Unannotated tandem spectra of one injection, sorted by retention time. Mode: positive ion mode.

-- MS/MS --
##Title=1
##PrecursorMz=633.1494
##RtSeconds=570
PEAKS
633.1485; 999
360.0192; 47
357.0633; 107
356.0693; 75
355.0630; 43
301.0573; 63
225.0620; 73
224.0685; 51
223.0627; 114

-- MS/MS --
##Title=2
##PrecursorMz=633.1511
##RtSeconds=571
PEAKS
633.1499; 999
431.0865; 22
373.0957; 40
361.0291; 36
358.0655; 38
357.0664; 134
356.0719; 83
355.0757; 78
301.0607; 62
300.0587; 37
299.0632; 37
287.0087; 50
286.0090; 37
285.0099; 44
283.0491; 23
225.0607; 68
224.0621; 50
223.0635; 52

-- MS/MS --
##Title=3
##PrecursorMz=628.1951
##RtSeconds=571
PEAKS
429.0899; 108
373.0812; 77
371.1002; 170
359.0272; 239
357.0682; 239
356.0696; 351
355.0693; 999
301.0575; 99
300.0623; 176
299.0608; 519
286.0092; 99
285.0087; 298
281.0504; 147
266.9989; 82
225.0425; 197
224.0620; 73
223.0629; 518
167.0549; 90

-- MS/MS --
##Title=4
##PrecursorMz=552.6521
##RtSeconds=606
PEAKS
550.6273; 999
299.3024; 65
296.2552; 164
295.2762; 51
282.2796; 301
173.9865; 61

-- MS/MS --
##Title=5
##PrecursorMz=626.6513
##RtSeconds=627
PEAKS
625.0392; 114
624.0344; 849
623.0312; 999
622.0270; 92
542.0101; 53
541.0067; 159
478.9917; 78
477.9944; 72
476.9901; 66
416.9738; 59
393.9682; 73
190.9048; 71

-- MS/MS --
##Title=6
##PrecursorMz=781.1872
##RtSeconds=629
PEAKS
781.1891; 999
431.0936; 41
373.1013; 63
371.0973; 35
361.0258; 63
359.0332; 40
357.0681; 74
356.0685; 61
355.0699; 41
301.0580; 45
225.0446; 64
184.0707; 66

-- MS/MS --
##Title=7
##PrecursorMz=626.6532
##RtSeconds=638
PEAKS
625.0378; 94
624.0351; 661
623.0327; 999
560.0334; 52
559.0068; 53
542.0061; 80
541.0072; 195
480.0015; 57
478.9949; 68
414.9807; 56
190.9012; 106

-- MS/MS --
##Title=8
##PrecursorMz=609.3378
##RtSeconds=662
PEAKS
609.3403; 999
607.3174; 80
310.3120; 100
283.2644; 68

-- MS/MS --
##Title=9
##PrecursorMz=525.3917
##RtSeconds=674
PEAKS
525.3941; 112
523.6003; 520
522.5968; 999
190.8984; 46

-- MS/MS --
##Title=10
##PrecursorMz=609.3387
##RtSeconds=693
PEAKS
609.3400; 999
607.3246; 71
283.2642; 45

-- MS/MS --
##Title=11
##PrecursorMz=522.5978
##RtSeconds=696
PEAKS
522.5977; 999

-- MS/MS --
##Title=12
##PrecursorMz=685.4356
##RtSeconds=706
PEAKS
685.4361; 999
685.3531; 29

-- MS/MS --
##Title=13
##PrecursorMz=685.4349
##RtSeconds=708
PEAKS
685.4352; 999

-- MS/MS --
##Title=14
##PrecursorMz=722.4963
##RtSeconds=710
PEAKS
686.4408; 298
685.4360; 999
664.4709; 53
663.4505; 110
608.4031; 94
607.3919; 199
552.3303; 72
551.3287; 177
496.2558; 52
495.2617; 163
439.2073; 54

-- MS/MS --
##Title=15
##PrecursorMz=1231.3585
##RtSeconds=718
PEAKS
1231.3604; 999
1229.8405; 23
1229.4657; 32
1229.3507; 14
1229.1473; 56
1228.9009; 23
1228.8170; 32
1228.4901; 71
1228.1456; 81
1227.8036; 76
1227.4662; 40
1227.1367; 25
1184.1169; 17
310.2841; 35
309.2779; 170
265.2502; 15
227.2002; 29

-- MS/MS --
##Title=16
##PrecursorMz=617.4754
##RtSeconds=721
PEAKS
615.5787; 50
561.5248; 34
560.5202; 391
559.5168; 999
558.0131; 21
540.0069; 107
477.9911; 56
475.9937; 22
413.9928; 24

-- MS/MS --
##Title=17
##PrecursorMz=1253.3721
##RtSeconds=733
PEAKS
1253.3712; 999
1249.8339; 68
1249.1665; 43
1199.1227; 48
1198.4442; 48
462.4865; 29
310.2793; 55
309.2776; 154
227.1978; 29

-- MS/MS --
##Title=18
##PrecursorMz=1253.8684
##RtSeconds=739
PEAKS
1253.8721; 999
1250.8267; 35
1250.1610; 33
1198.4493; 34
1183.7903; 45
310.2828; 35
309.2814; 166

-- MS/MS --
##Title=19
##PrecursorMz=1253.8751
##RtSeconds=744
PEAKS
1253.8735; 999
1252.3578; 39
1249.4884; 28
1227.7931; 33
1198.4467; 46
1198.1215; 55
310.2817; 53
309.2802; 232
307.2629; 31
227.2019; 43

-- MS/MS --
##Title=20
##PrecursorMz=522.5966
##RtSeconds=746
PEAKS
522.5995; 999

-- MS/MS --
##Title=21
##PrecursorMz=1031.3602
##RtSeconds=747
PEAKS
1031.3619; 999
1029.6956; 90
1029.2307; 62
1028.7349; 71
1028.2311; 49
309.2782; 88

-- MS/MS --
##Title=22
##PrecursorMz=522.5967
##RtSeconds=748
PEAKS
522.5983; 999

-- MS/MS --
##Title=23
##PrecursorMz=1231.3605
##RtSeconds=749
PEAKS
1231.3566; 999
1229.8207; 28
1229.4912; 23
1229.3611; 20
1229.1532; 23
1228.8156; 55
1228.4789; 37
1228.3882; 12
1228.3177; 9
1228.1384; 65
1227.8108; 58
1227.4718; 41
1227.1498; 14
310.2805; 21
309.2788; 96
227.1988; 20

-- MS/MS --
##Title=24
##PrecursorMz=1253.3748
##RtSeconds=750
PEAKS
1253.3705; 999
1251.8589; 24
1250.8806; 35
1250.1676; 27
1249.8429; 45
1199.4694; 23
1198.7638; 27
310.2824; 41
309.2784; 182
227.1986; 40

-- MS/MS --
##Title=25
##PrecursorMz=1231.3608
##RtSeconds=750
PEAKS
1231.3591; 999
1229.8116; 21
1229.4836; 35
1229.3518; 14
1229.1467; 42
1228.8169; 53
1228.4880; 45
1228.3141; 12
1228.1501; 45
1227.8024; 58
1227.4602; 29
1184.1173; 12
310.2843; 17
309.2777; 81
283.2608; 13
227.1981; 22

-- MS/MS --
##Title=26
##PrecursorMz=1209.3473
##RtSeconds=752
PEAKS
1209.3431; 999
1207.3267; 45
1206.8634; 49
1206.4780; 43
1206.3545; 72
1205.8384; 81
1205.4771; 47
913.2794; 35
310.2835; 53
309.2785; 257
227.1993; 44

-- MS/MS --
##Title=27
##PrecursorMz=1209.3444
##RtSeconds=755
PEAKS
1209.3468; 999
1206.7969; 36
1206.3401; 44
1205.8173; 101
1205.3501; 56
310.2844; 50
309.2797; 222
227.1989; 59

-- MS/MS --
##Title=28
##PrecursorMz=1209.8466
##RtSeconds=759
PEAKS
1209.8447; 999
1207.7943; 66
1207.3687; 45
1206.8418; 49
1206.3446; 44
1206.1492; 47
1205.8444; 41
1205.4673; 50
309.2788; 248
227.1952; 52

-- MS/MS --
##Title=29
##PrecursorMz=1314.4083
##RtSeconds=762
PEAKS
1314.4072; 999
1312.4294; 48
1311.9171; 90
1311.4089; 67
1310.9126; 50
1310.4231; 25
1232.3500; 35
1231.8652; 55
1231.3591; 44
1230.8453; 30
310.2812; 35
309.2766; 88
308.2671; 24
307.2554; 39

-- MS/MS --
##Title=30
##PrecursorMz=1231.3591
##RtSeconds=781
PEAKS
1231.3575; 999
1229.8356; 23
1229.4860; 52
1229.3553; 21
1229.1484; 39
1228.8207; 55
1228.4783; 44
1228.3900; 22
1228.1523; 49
1227.8086; 102
1227.4713; 34
1227.1266; 17
1183.7712; 19
1183.1023; 18
596.9568; 19
310.2837; 23
309.2763; 128
227.2007; 51

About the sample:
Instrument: maXis
This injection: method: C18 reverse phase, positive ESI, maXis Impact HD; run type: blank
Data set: GFOP - Food - Italy - Italy plate2
